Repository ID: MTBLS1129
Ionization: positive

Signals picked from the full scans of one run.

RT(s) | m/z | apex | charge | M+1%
377 | 357.260 | 7.9e4 | 1 | 15
377 | 335.278 | 4.3e4 | - | -
377 | 713.441 | 3.7e4 | 1 | 35
378 | 664.462 | 3.5e5 | 1 | 29
378 | 669.418 | 6.3e4 | 1 | 27
379 | 496.339 | 1.7e6 | 1 | 19
379 | 518.322 | 1.8e5 | 1 | 19
379 | 496.567 | 7.6e4 | 1 | 12
379 | 580.292 | 5.1e4 | - | -
379 | 276.654 | 2.9e4 | - | -
379 | 496.741 | 2.1e4 | - | -
379 | 620.435 | 5.2e5 | 1 | 26
379 | 267.648 | 2.3e5 | 2 | 22
379 | 104.106 | 1.1e5 | 1 | 5
379 | 276.650 | 2.8e4 | - | -
379 | 309.624 | 2.3e4 | 2 | 29
379 | 625.392 | 8.9e4 | 1 | 26
380 | 559.384 | 2.2e4 | - | -
380 | 576.409 | 6.1e5 | 1 | 24
380 | 581.367 | 1.2e5 | 1 | 25
380 | 576.655 | 2.4e4 | - | -
381 | 402.357 | 8.1e4 | 1 | 20
381 | 365.135 | 4.9e4 | 1 | 19
381 | 532.386 | 5.2e5 | 1 | 23
381 | 537.340 | 1.6e5 | 1 | 25
381 | 515.357 | 2.7e4 | - | -
381 | 532.618 | 2.0e4 | - | -
382 | 400.341 | 5.3e5 | 1 | 18
382 | 488.357 | 3.3e5 | 1 | 19
382 | 493.312 | 2.4e5 | 1 | 21
382 | 421.232 | 7.3e4 | 1 | 16
382 | 471.330 | 3.4e4 | - | -
382 | 332.332 | 3.3e4 | 1 | 22
382 | 399.250 | 2.0e4 | - | -
382 | 449.289 | 2.5e5 | 1 | 19
382 | 427.306 | 4.0e4 | - | -
382 | 400.546 | 2.4e4 | 1 | 8
382 | 472.360 | 2.3e4 | 1 | 25
383 | 405.261 | 2.7e5 | 1 | 16
383 | 444.332 | 1.5e5 | 1 | 19
383 | 361.235 | 1.9e5 | 1 | 17
383 | 383.278 | 2.9e4 | - | -
383 | 428.332 | 2.0e4 | 1 | 21
383 | 317.208 | 2.4e4 | 1 | 19
386 | 316.230 | 2.4e4 | - | -
387 | 480.310 | 1.8e5 | 1 | 19
388 | 372.347 | 2.2e4 | 1 | 23
388 | 426.359 | 5.0e5 | 1 | 20
388 | 522.355 | 2.6e5 | 1 | 19
388 | 280.653 | 3.8e4 | 2 | 29
388 | 238.627 | 3.2e4 | 2 | 25
388 | 544.337 | 2.6e4 | 1 | 24
388 | 426.566 | 2.3e4 | 1 | 5
389 | 438.297 | 5.0e5 | 1 | 17
389 | 104.106 | 4.4e4 | 1 | 6
389 | 460.279 | 3.0e4 | 1 | 20
389 | 438.511 | 1.9e4 | - | -
389 | 482.360 | 2.4e4 | 1 | 21
391 | 214.919 | 9.1e5 | 1 | 4
391 | 84.960 | 7.1e5 | - | -
391 | 344.878 | 1.6e5 | - | -
391 | 232.929 | 1.0e5 | - | -
391 | 279.094 | 4.6e4 | 1 | 15
391 | 298.044 | 3.1e4 | - | -
392 | 480.310 | 7.7e4 | 1 | 19
393 | 383.205 | 2.6e5 | 1 | 15
393 | 411.094 | 3.5e4 | 1 | 30
395 | 452.374 | 3.8e4 | 1 | 24
398 | 464.315 | 1.8e5 | 1 | 20
398 | 358.368 | 1.6e5 | 1 | 19
402 | 327.252 | 4.9e5 | 1 | 13
402 | 371.276 | 6.6e4 | 1 | 17
402 | 305.269 | 3.0e4 | 1 | 19
402 | 349.295 | 3.0e4 | - | -
403 | 283.223 | 1.2e5 | 1 | 13
403 | 464.314 | 8.8e4 | 1 | 20
411 | 430.387 | 3.0e4 | 1 | 20
412 | 428.373 | 2.7e5 | 1 | 20
413 | 341.303 | 2.0e4 | 1 | 20
413 | 482.324 | 2.9e4 | 1 | 21
415 | 454.391 | 1.1e5 | 1 | 23
415 | 524.372 | 4.7e4 | 1 | 23
417 | 400.382 | 1.9e4 | 1 | 23
417 | 400.378 | 2.0e4 | 1 | 22
420 | 425.215 | 2.6e5 | 1 | 16
421 | 214.919 | 8.6e5 | - | -
421 | 84.960 | 6.7e5 | - | -
421 | 232.929 | 9.2e4 | - | -
421 | 298.045 | 2.9e4 | - | -
422 | 477.230 | 2.3e4 | - | -
422 | 482.326 | 1.2e6 | 1 | 17
422 | 504.307 | 1.3e5 | 1 | 18
422 | 464.314 | 7.6e4 | 1 | 18
422 | 260.638 | 5.8e4 | 2 | 28
422 | 482.547 | 5.1e4 | 1 | 7
422 | 341.305 | 5.1e4 | 1 | 22
422 | 520.271 | 3.8e4 | 1 | 20
423 | 546.353 | 3.2e5 | 1 | 20
423 | 524.372 | 1.4e6 | 1 | 19
423 | 104.106 | 9.6e4 | 1 | 4
423 | 281.662 | 8.9e4 | 2 | 27
423 | 524.606 | 5.4e4 | 1 | 9
423 | 608.324 | 2.3e4 | 1 | 29
434 | 466.330 | 4.8e5 | 1 | 20
434 | 488.312 | 3.5e4 | 1 | 25
434 | 526.314 | 2.3e4 | 1 | 23
434 | 466.549 | 2.2e4 | - | -
436 | 485.112 | 3.7e4 | 1 | 34
448 | 329.248 | 8.9e4 | 1 | 20
448 | 367.194 | 2.3e4 | 1 | 19
450 | 214.919 | 8.5e5 | - | -
450 | 84.960 | 6.6e5 | - | -
450 | 385.172 | 6.1e4 | - | -
453 | 735.399 | 7.8e5 | 1 | 39
453 | 735.674 | 2.5e4 | 1 | 6
454 | 719.427 | 3.7e6 | 1 | 52
454 | 473.193 | 3.3e5 | 1 | 18
454 | 719.696 | 2.2e5 | 1 | 25
454 | 719.913 | 7.7e4 | 1 | 27
454 | 720.044 | 5.4e4 | 1 | 58
454 | 368.199 | 3.0e4 | 2 | 39
454 | 742.501 | 6.0e5 | 1 | 33
454 | 714.469 | 4.0e5 | 1 | 35
454 | 307.127 | 9.1e4 | 1 | 14
455 | 259.170 | 4.5e4 | 1 | 18
455 | 305.248 | 8.0e5 | 1 | 16
455 | 717.409 | 7.7e5 | 1 | 36
455 | 361.165 | 7.2e4 | 1 | 18
455 | 287.239 | 7.1e4 | - | -
455 | 343.196 | 6.5e4 | 1 | 18
455 | 733.382 | 6.2e4 | 1 | 38
455 | 349.211 | 4.4e4 | 1 | 16
455 | 740.486 | 4.3e4 | 1 | 37
455 | 717.683 | 2.9e4 | 1 | 11
456 | 287.236 | 6.8e4 | - | -
456 | 270.279 | 3.8e4 | 1 | 16
456 | 269.227 | 2.4e4 | - | -
457 | 282.277 | 3.1e4 | 1 | 17
457 | 368.426 | 9.7e4 | 1 | 21
457 | 425.287 | 2.1e4 | 1 | 22
460 | 331.262 | 4.0e4 | 1 | 21
461 | 263.237 | 9.4e4 | 1 | 16
461 | 245.224 | 2.2e4 | 1 | 21
462 | 337.168 | 5.9e4 | 1 | 18
464 | 313.272 | 2.7e4 | 1 | 20
468 | 282.222 | 7.3e4 | 1 | 19
469 | 512.504 | 2.8e4 | 1 | 31
472 | 141.982 | 4.2e4 | - | -
473 | 559.131 | 2.1e4 | 1 | 44
473 | 98.960 | 1.9e4 | - | -
473 | 90.507 | 4.8e4 | - | -
474 | 139.987 | 1.3e5 | - | -
480 | 279.093 | 5.0e4 | 1 | 17
480 | 125.986 | 3.0e4 | - | -
481 | 760.586 | 3.6e5 | 1 | 34
481 | 703.575 | 1.5e5 | 1 | 34
481 | 786.600 | 1.3e5 | 1 | 35
481 | 758.569 | 6.8e4 | 1 | 32
481 | 697.526 | 5.2e4 | 1 | 33
481 | 675.542 | 4.9e4 | 1 | 35
481 | 746.599 | 2.4e4 | 1 | 39
482 | 406.328 | 1.8e5 | 1 | 20
482 | 338.342 | 9.6e4 | 1 | 19
482 | 488.358 | 3.3e4 | - | -
483 | 540.534 | 2.2e4 | 1 | 35
485 | 581.366 | 2.4e4 | 1 | 30
486 | 725.555 | 1.5e5 | 1 | 33
486 | 808.582 | 1.4e5 | - | -
486 | 783.571 | 1.4e5 | 1 | 40
486 | 810.595 | 5.0e4 | 1 | 29
486 | 806.565 | 3.1e4 | 1 | 35
486 | 781.554 | 2.7e4 | - | -
486 | 198.185 | 7.5e4 | 1 | 12
486 | 537.340 | 3.1e4 | - | -
486 | 756.551 | 2.6e4 | - | -
487 | 196.171 | 2.1e5 | - | -
489 | 197.172 | 2.3e4 | - | -
489 | 782.565 | 3.9e5 | - | -
489 | 780.551 | 7.3e4 | - | -
489 | 809.586 | 5.0e4 | - | -
489 | 723.538 | 2.9e4 | 1 | 60
489 | 768.579 | 2.8e4 | - | -
489 | 701.557 | 2.4e4 | - | -
493 | 310.309 | 2.9e4 | 1 | 19
494 | 284.295 | 3.7e4 | 1 | 18
494 | 473.300 | 3.9e4 | 1 | 20
494 | 451.316 | 2.1e4 | 1 | 21
508 | 732.559 | 2.0e4 | 1 | 35
509 | 688.534 | 2.1e4 | 1 | 37
510 | 644.508 | 2.4e4 | 1 | 35
510 | 284.296 | 2.7e4 | - | -
510 | 209.202 | 2.1e4 | - | -
511 | 605.436 | 3.4e4 | 1 | 31
511 | 600.482 | 2.6e4 | 1 | 34
511 | 561.412 | 4.1e4 | 1 | 30
511 | 556.457 | 2.1e4 | 1 | 31
512 | 517.386 | 3.3e4 | 1 | 27
515 | 413.266 | 6.2e5 | 1 | 19
515 | 391.286 | 7.2e4 | 1 | 21
515 | 413.474 | 2.9e4 | 1 | 6
